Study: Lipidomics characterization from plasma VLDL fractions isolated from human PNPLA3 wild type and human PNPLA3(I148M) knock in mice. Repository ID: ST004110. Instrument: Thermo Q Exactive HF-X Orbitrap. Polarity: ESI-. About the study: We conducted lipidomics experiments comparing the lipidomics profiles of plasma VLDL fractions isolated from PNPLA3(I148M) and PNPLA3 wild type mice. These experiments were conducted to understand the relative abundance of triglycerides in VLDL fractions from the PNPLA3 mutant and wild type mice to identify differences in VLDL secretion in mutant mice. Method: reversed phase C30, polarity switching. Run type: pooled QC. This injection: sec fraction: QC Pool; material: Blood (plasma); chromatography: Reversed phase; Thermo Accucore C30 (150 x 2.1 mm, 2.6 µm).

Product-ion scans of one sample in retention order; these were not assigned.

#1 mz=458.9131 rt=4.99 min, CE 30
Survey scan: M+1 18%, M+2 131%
51.8056(2439) 55.7523(2377) 67.6787(2115) 78.6252(2183) 98.7040(2244) 118.6647(2610) 144.9438(2399) 204.4770(2291) 214.4998(10000) 251.8535(2362) 302.5924(3784) 302.6098(2991)

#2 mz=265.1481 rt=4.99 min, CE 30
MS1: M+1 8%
54.0429(592) 65.8808(510) 96.9591(972) 265.1480(10000)

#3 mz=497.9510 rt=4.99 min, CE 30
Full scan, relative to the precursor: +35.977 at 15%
61.9873(1537) 87.9374(917) 162.1995(1119) 163.9933(823) 173.1740(1161) 210.1614(6812) 210.1740(10000) 211.2376(894) 350.0551(1036)

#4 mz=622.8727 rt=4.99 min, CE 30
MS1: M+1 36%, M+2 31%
74.9699(9404) 112.9845(7344) 115.9196(10000) 162.1918(7754) 162.1994(9526) 215.1742(7539) 231.7367(7881) 233.7803(8682) 415.2941(7974) 522.6567(8813) 547.3436(9512)

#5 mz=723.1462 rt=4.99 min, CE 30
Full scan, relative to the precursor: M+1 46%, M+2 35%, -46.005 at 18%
109.0194(603) 112.9844(1385) 123.1607(605) 210.2245(10000) 302.9095(671) 320.7577(601) 462.4709(693) 608.3203(723) 645.5109(690) 656.9861(684)

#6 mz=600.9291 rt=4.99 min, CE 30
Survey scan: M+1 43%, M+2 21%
96.0717(8345) 106.1193(9644) 115.9199(9878) 158.9751(9595) 218.9216(8521) 421.2798(8862) 464.4341(8843) 470.3791(10000) 542.5730(8096)

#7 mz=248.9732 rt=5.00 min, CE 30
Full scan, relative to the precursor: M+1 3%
248.9429(59) 248.9731(10000) 248.9973(62) 249.0036(74) 249.0411(51)

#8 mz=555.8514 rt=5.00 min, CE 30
59.3363(662) 61.9873(2947) 73.6380(753) 147.5987(704) 160.3015(790) 189.0400(741) 198.7264(817) 210.3827(10000) 210.3961(1293) 302.5917(2129) 397.0090(803)

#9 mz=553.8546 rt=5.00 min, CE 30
61.9872(10000) 75.0900(1851) 108.0701(1533) 165.0027(1895) 177.1740(1526) 246.2738(1713) 413.0723(1812) 472.5015(1520) 473.8760(1699)

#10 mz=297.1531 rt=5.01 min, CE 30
53.0073(189) 59.9475(202) 135.0923(195) 149.0088(525) 264.9846(632) 281.0155(1007) 297.1530(10000)

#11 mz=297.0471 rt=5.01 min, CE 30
53.9254(672) 69.8772(593) 76.9101(530) 131.1128(562) 149.0086(962) 281.0162(2036) 297.0474(10000)

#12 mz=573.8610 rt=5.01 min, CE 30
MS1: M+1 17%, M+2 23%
61.9873(10000) 62.0006(2917) 68.9924(3530) 68.9948(3215) 95.8721(3447) 149.9726(3528) 158.0667(3125) 188.9052(3259) 195.8672(3267) 291.2964(3940) 291.9148(3281) 373.0756(4380)

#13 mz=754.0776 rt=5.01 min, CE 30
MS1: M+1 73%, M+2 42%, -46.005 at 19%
77.9016(4829) 79.0671(5332) 81.8795(5913) 104.0108(5181) 113.8429(4622) 185.2042(4797) 247.9634(10000) 358.0988(6699)

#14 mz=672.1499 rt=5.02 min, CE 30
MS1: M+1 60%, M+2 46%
61.9873(10000) 90.9986(460) 115.1459(456) 282.2375(460) 296.3483(574) 472.7784(525) 555.5482(469) 586.9408(607)

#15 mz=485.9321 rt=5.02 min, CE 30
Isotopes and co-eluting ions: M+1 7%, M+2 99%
55.0396(1272) 61.9873(10000) 65.0629(1392) 70.9759(1368) 71.9306(1593) 118.1200(1320) 148.8466(1392) 162.1813(1554) 162.1890(1627) 164.8432(1311) 274.7147(1395) 284.7959(1453) 429.1292(1320) 468.4400(1722)

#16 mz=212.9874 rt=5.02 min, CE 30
54.0748(531) 105.9211(461) 112.9846(2854) 118.9232(1654) 128.0092(10000) 168.9887(4810) 176.9479(501) 180.9075(439) 183.9255(500) 210.2196(8047)

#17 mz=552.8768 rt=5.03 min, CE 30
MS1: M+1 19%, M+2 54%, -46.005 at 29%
86.1033(616) 160.0241(580) 169.1111(521) 200.0185(583) 210.1477(10000)

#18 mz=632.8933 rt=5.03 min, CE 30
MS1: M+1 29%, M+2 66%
65.9604(2029) 75.0076(1962) 100.9326(5068) 115.8473(2192) 115.9195(10000) 134.1479(2196) 158.9747(5552) 349.1204(2117) 370.0419(2269) 442.3051(1948) 445.3928(2074) 456.4002(1909) 510.2742(2245) 602.8629(2612)

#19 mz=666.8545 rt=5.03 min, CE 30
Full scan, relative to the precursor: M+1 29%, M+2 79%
68.9240(1664) 74.9978(1605) 87.9789(1531) 100.9326(6572) 115.9197(10000) 158.9747(4592) 472.7608(1780)

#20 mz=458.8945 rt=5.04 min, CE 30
54.0200(768) 55.8915(687) 114.0643(709) 116.9918(677) 136.1163(741) 162.1778(816) 210.9160(10000) 277.8494(828) 395.0465(878)

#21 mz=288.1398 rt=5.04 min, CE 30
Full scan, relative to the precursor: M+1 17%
64.0803(2966) 97.9207(3025) 109.9283(2825) 245.0848(10000)

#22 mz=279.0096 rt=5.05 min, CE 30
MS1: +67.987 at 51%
52.0726(768) 57.0197(721) 128.0092(10000) 161.8917(762) 199.9881(740) 254.1825(723) 272.8741(770)

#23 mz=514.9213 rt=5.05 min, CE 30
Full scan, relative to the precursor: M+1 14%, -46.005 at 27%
70.9511(10000) 85.0022(6846) 125.1579(7598) 148.8619(8359) 174.9559(7222) 251.3160(7114) 297.9173(7070) 304.3618(9741) 382.4317(8257) 457.5216(9609)

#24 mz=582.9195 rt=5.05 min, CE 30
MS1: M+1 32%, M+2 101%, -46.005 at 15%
70.0679(3979) 115.9198(4868) 151.8783(4473) 198.2025(3989) 210.2519(10000) 210.2590(6084) 224.1831(4194) 247.0944(4136) 265.9771(4504) 287.1674(4314) 287.2933(4299) 346.0495(4143) 382.0612(5161)

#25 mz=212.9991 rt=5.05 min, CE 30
55.0785(441) 68.0006(417) 68.9946(703) 83.0147(493) 84.9767(464) 101.0065(395) 111.9039(425) 112.9845(2534) 118.9232(1075) 128.0092(10000) 168.9887(4546) 180.9070(715) 198.0366(465)

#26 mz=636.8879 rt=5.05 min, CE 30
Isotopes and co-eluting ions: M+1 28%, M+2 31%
67.9870(778) 115.9197(1133) 152.9221(740) 210.2336(4299) 210.2463(10000) 210.2555(1301) 293.8820(781) 296.2899(768) 348.8693(706) 353.9686(807) 408.0153(914) 431.8764(771) 493.3033(922) 529.8031(748)

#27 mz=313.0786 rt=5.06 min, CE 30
74.9897(807) 91.0210(10000) 93.0003(312) 281.0166(109) 297.0469(439)

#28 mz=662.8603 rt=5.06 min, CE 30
62.0124(5698) 100.9325(10000) 115.9198(7319) 158.9753(6460) 205.8319(8252) 255.0618(6499) 357.1054(8228)

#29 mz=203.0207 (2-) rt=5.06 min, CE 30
56.9473(865) 99.3347(912) 119.9358(943) 130.4370(936) 160.0148(1058) 160.8920(1081) 161.0098(10000) 164.0438(865) 169.5040(895) 178.7496(939) 214.4906(2896) 273.9587(966) 302.6009(1440) 324.4680(903)

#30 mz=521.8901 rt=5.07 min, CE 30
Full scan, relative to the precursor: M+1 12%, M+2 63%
61.9873(10000) 162.1367(872) 162.1443(906) 214.0995(910) 237.0309(875) 297.2776(982)

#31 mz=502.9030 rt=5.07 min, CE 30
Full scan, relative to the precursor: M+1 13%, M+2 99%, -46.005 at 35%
57.0691(8599) 75.9194(9761) 85.9004(7886) 105.8982(8115) 162.1292(8828) 172.1889(7231) 200.0092(8188) 435.9075(8901) 441.9951(9697) 494.9585(10000)

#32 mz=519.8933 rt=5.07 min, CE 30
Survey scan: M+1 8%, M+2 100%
61.9872(10000) 138.9991(1405) 172.8359(1355) 187.1831(1235) 235.1311(1126) 360.3593(1348)

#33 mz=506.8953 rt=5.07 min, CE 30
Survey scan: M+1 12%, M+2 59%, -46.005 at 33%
79.0201(9473) 81.1106(9771) 103.0254(8779) 139.9177(8838) 157.0065(9922) 162.1321(8706) 268.9616(10000) 312.0492(8555)

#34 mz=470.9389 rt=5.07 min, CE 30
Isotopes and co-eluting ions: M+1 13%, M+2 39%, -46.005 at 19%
63.0841(725) 69.9062(1077) 98.1218(881) 111.0643(836) 148.8509(927) 162.1516(916) 210.8346(10000) 284.9598(1021) 297.0963(818)

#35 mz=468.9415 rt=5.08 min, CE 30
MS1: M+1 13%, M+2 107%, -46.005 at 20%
69.9211(8936) 86.0373(7695) 102.1147(10000) 105.9446(7827) 162.1488(8125) 258.0710(7959) 359.3111(8428) 442.7698(7705)

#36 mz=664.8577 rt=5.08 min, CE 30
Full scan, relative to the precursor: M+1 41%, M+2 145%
100.9324(6133) 115.9195(10000) 150.1761(2534) 158.9745(5156) 186.8406(2935) 245.8334(2590) 268.2396(2705) 335.9111(2661) 417.4978(2803) 438.3909(2747)

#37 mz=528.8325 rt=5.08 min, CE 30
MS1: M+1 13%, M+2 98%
109.9773(9365) 153.0841(8677) 231.0154(10000) 478.9340(8799) 483.5038(9419)

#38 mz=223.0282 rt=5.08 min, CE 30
60.9351(106) 61.9901(109) 162.1577(104) 182.8175(100) 223.0280(10000)

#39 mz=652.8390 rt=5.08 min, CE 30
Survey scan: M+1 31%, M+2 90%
79.9877(2317) 100.9326(5366) 108.1007(2242) 113.9754(2332) 115.9197(10000) 158.9746(7476) 170.1413(2720) 202.0568(2634) 280.1770(2373) 349.3696(2428) 444.3391(2366)

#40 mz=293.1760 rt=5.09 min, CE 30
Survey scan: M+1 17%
196.1736(1831) 220.1456(3979) 221.1542(9316) 228.1738(1947) 229.1824(1794) 236.1052(10000) 252.7469(1880) 276.7932(1967) 293.1793(7134)

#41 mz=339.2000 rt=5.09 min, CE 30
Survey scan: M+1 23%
61.9845(418) 80.9491(387) 127.8645(383) 141.9131(388) 162.1696(431) 191.7934(398) 210.2478(1532) 210.2601(5327) 308.0596(388) 317.7301(387) 325.1730(367) 339.2000(10000)

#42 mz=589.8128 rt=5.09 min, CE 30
61.9873(10000) 92.0065(2676) 177.1005(3638) 195.9601(2542) 197.1756(2266) 210.2435(2612) 240.8201(2722) 382.3363(3264) 414.2118(2610) 436.4655(2991) 498.8455(3149) 515.9969(2654) 528.4958(2600)

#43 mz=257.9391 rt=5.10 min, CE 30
60.9368(363) 61.9870(477) 62.0654(349) 67.9729(364) 88.9906(409) 98.1129(398) 128.0088(591) 159.9698(358) 194.9568(385) 210.2575(6279) 210.2694(859) 257.9391(10000)

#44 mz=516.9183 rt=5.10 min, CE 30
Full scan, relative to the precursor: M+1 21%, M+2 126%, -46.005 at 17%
82.0950(7300) 88.9000(7661) 189.7974(7026) 232.0162(9004) 488.2956(10000)

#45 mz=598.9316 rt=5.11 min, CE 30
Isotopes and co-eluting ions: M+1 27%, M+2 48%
62.0184(525) 67.0298(734) 71.9490(522) 74.0635(549) 210.2380(10000) 213.7872(599) 259.9301(614) 349.2701(751) 360.6837(685) 391.9874(743) 558.9092(674)

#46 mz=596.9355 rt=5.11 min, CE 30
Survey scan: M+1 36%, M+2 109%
63.0447(9111) 67.0268(9648) 75.9683(9224) 121.1171(9243) 162.1709(10000) 190.7939(9751) 200.8912(9595) 205.8323(9429) 210.2299(9067)

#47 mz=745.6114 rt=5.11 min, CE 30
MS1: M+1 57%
90.9065(8076) 134.1383(10000) 306.1961(8931) 595.9827(9971)

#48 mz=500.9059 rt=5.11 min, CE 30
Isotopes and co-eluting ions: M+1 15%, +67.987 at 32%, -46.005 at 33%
61.9872(773) 92.9658(733) 110.0155(786) 210.1802(3186) 210.1929(10000) 340.2203(923) 352.8124(817)

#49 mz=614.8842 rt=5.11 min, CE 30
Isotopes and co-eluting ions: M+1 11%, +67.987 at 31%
149.1014(8433) 162.1677(8081) 210.1839(10000) 210.1909(7485)

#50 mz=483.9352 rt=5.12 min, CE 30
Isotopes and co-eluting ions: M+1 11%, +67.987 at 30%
53.0517(3655) 61.9873(10000) 116.9435(3730) 205.1368(4141) 271.7976(3870) 415.2739(4397) 441.0158(4070)

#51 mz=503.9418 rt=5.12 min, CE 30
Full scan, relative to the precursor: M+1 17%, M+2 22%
61.0924(5996) 61.9873(10000) 64.0068(5483) 155.1151(5298) 184.1004(6729) 184.2285(5874) 230.0082(7280) 394.3804(6514)

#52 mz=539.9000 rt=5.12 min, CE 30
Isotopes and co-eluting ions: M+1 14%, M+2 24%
57.9164(4365) 61.9873(10000) 309.1402(4836) 373.0115(5024) 403.8602(4905) 405.0528(5005) 507.5519(5029)

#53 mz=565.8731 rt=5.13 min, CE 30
61.9874(10000) 149.0728(7148) 161.1438(6738) 189.9551(7144) 192.8449(6934) 235.2158(8042) 300.2651(8159) 372.4487(7603) 407.0772(7065) 437.6781(8013)

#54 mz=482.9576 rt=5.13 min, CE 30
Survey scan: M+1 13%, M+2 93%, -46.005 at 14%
50.0337(9966) 74.9222(9150) 230.0398(9995) 240.0149(9673) 285.9254(10000)

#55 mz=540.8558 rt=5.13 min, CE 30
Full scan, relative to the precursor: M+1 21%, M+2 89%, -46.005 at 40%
59.0334(10000) 61.9807(8354) 150.1319(7866) 443.8278(8721) 510.5305(9136)

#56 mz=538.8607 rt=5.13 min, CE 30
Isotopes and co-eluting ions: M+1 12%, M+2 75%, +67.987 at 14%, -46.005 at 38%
51.0020(8770) 61.9760(8701) 74.8748(8291) 87.0029(8135) 118.9143(8979) 262.0126(8579) 345.0551(9561) 355.1086(10000)

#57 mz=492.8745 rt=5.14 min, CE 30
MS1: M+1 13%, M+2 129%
54.8919(8374) 64.9732(7612) 124.1069(10000) 252.9480(9976) 265.1456(8359) 278.9895(7485) 483.1640(8525)

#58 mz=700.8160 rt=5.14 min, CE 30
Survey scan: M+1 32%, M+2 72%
91.0548(2236) 100.9326(3159) 115.9200(5239) 158.9751(2460) 214.7758(10000) 237.1628(2164) 249.2983(2305) 420.7591(2603) 525.5798(2482) 580.0029(2252) 617.0585(2715)

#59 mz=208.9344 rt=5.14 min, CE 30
90.0514(2637) 92.9754(2413) 94.8751(2583) 112.9848(3469) 125.0562(2717) 149.0088(10000)

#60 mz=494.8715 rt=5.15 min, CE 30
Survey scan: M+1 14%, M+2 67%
59.9984(8818) 119.0203(8467) 240.1396(9771) 327.7971(9951) 446.3230(9771) 475.4638(10000)

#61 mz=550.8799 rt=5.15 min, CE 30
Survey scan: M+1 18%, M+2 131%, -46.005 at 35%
66.9568(7847) 170.9188(8545) 191.1632(10000) 225.2198(9507) 277.7654(8208) 324.0293(9741) 326.0661(9385) 534.2833(9731)

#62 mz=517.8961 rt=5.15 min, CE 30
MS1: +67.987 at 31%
61.9873(3179) 69.9941(994) 137.1424(1016) 210.2038(2319) 210.2125(10000) 210.2255(8154) 215.1935(1044) 235.7359(1077) 241.8605(1028) 257.8020(1054) 264.8357(1342)

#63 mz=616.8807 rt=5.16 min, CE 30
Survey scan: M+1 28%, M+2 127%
54.0292(693) 57.9628(684) 62.9397(752) 105.1418(727) 115.9193(825) 119.8539(848) 137.9851(783) 210.1558(10000) 210.1689(3494) 210.1799(907) 311.3781(676) 336.8421(832) 411.2224(788)

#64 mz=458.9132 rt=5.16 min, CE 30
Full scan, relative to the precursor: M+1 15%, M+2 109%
60.9417(8145) 148.8961(9263) 193.0795(9126) 301.1056(10000)

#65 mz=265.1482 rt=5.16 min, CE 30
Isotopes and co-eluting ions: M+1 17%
51.0193(494) 61.9901(564) 62.0907(504) 96.9590(1251) 158.8125(602) 162.2041(516) 246.7290(574) 262.0598(582) 265.1480(10000)

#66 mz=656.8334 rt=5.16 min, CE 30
63.0232(1140) 65.0722(1147) 91.0209(10000) 115.9195(1403) 123.9598(1349) 157.1334(1368) 165.0401(6235) 166.0395(1432) 223.0289(2468) 279.2953(1298) 366.9165(1492) 525.4061(1322) 590.9365(1249) 635.7030(1378)

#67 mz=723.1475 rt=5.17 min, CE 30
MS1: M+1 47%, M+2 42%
64.0799(3350) 112.9847(10000) 123.0245(2988) 127.9079(3928) 136.9605(3076) 152.8501(2783) 311.9472(3447) 384.6748(3357) 389.2888(2917)

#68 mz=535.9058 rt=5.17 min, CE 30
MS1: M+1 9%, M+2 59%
61.9872(10000) 91.8602(1445) 136.1690(1384) 203.8412(1462) 214.1627(5288) 214.1752(2487) 258.1348(1545) 300.1782(1500) 412.6676(1725) 476.5183(1628)

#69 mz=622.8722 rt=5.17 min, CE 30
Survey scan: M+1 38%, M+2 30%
72.8891(883) 81.1093(898) 119.9436(895) 179.0298(810) 182.9068(777) 211.0833(10000) 323.2194(1075) 329.6800(999) 368.0879(897) 543.5483(1008)

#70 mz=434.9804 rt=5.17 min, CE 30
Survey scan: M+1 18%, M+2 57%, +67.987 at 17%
64.0650(7300) 90.9620(8501) 93.0736(7520) 286.8410(8467) 304.7016(9429) 336.2074(8657) 362.2794(10000) 368.9070(9004) 379.1172(8633) 394.3677(7900) 426.6902(9194)

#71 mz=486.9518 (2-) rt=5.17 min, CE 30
92.1873(2220) 111.8410(2169) 127.8816(2454) 161.4317(2389) 213.5520(2344) 214.4951(10000) 302.5926(3428) 707.0574(2603) 773.6595(3735)

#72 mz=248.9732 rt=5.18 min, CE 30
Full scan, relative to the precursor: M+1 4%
248.9007(71) 248.9432(54) 248.9491(56) 248.9731(10000) 248.9973(51) 249.0038(65)

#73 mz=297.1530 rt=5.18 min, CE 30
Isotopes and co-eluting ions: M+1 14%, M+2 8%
104.8697(224) 114.0700(204) 149.0085(482) 236.1140(227) 262.1804(235) 264.9847(586) 281.0160(1127) 294.1391(249) 297.1529(10000)

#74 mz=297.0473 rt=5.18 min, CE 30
149.0082(1978) 264.9838(971) 281.0159(2331) 297.0475(10000)

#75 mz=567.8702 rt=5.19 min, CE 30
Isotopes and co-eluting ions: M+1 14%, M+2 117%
51.0811(1390) 61.9873(10000) 98.9730(1399) 116.9630(1389) 235.8172(1492) 242.9974(1659) 311.0977(1635) 336.1784(1582) 403.7387(1569) 463.3968(2125) 468.1880(1758) 547.0787(1466)

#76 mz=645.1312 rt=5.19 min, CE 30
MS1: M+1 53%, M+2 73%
61.0297(9214) 71.9914(8608) 166.7928(8140) 473.8399(9897) 500.1136(10000)

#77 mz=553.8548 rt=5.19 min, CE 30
61.9873(10000) 126.8768(2756) 166.7978(2524) 172.1036(2563) 418.3322(2893) 442.9801(2502) 448.0020(2510) 495.0042(2727)

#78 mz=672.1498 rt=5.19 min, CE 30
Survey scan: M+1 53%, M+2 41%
51.0093(565) 52.9289(658) 61.9873(10000) 91.8727(619) 211.0132(681) 431.4143(661) 567.5897(736)

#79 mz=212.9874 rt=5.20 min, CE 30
51.0496(392) 62.0043(382) 68.9945(584) 86.9418(447) 93.9548(399) 112.9845(2651) 118.9230(920) 128.0092(10000) 141.0564(407) 158.9399(440) 168.9887(3657)

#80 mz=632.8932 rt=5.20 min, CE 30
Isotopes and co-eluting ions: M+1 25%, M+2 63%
74.9213(7031) 82.0071(5552) 115.9199(10000) 158.9747(9067) 279.2216(6084) 390.0611(6284)

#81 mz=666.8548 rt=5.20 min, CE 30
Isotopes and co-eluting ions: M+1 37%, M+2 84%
100.9326(8022) 115.9196(10000) 158.9747(6885) 300.1108(1763) 373.0032(1831) 423.7404(2281) 646.0066(2147)

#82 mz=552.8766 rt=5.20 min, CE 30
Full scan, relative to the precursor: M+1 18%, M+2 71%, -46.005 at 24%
64.0805(10000) 98.0102(8594) 189.1171(9434) 210.2310(8916) 217.9376(9297) 220.9387(9321) 268.9240(9121) 363.6887(9897) 407.7789(9224)

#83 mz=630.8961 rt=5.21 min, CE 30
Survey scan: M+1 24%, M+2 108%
59.0507(839) 60.0686(807) 60.9908(837) 120.9155(861) 176.2214(871) 179.0217(826) 205.0215(819) 210.8931(1495) 210.9067(10000) 222.0798(875) 324.7577(825) 331.3106(1035) 421.1538(970) 556.7610(1020)

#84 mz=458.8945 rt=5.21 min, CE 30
64.9490(8784) 75.0145(8638) 139.8530(8579) 162.1586(10000) 248.9344(8481)

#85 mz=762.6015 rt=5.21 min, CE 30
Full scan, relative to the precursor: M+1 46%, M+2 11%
61.9873(9346) 92.0938(842) 210.9035(1404) 210.9113(1471) 210.9232(10000) 304.0754(1073) 438.7759(925) 526.9550(951) 529.4172(972) 690.4414(1030) 691.9730(1226)

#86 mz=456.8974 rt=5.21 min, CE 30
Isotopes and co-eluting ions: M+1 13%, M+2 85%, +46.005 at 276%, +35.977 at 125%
72.8967(8140) 109.9752(8447) 111.8590(9082) 154.0012(9048) 194.1679(8530) 259.9956(9375) 345.8924(10000)

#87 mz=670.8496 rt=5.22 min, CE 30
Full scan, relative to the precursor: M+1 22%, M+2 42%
59.9506(960) 67.9717(928) 100.9327(1459) 158.9743(1317) 167.7917(1118) 175.2221(1021) 210.2110(1738) 210.2184(7124) 210.2311(10000) 269.7371(1199) 299.8171(1074) 536.1379(1031) 541.3189(1002) 626.0294(1298)

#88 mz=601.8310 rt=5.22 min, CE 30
61.9873(10000) 74.9556(3486) 119.1418(3481) 125.0380(3191) 162.1465(3813) 194.9970(3379) 588.5162(3857)

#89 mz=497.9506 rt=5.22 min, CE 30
61.9873(10000) 85.9616(4495) 144.0923(4241) 192.1565(4534) 288.2711(4727)

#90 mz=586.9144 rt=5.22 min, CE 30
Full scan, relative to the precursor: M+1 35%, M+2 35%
109.8718(1387) 115.9453(1445) 213.0150(2952) 213.0274(10000) 238.0391(1749) 266.9888(1461) 410.4135(1400) 551.6071(1664)

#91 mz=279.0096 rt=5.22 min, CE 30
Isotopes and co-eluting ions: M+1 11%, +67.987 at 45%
51.9684(738) 62.0598(588) 115.0501(670) 128.0092(10000) 232.9249(679)
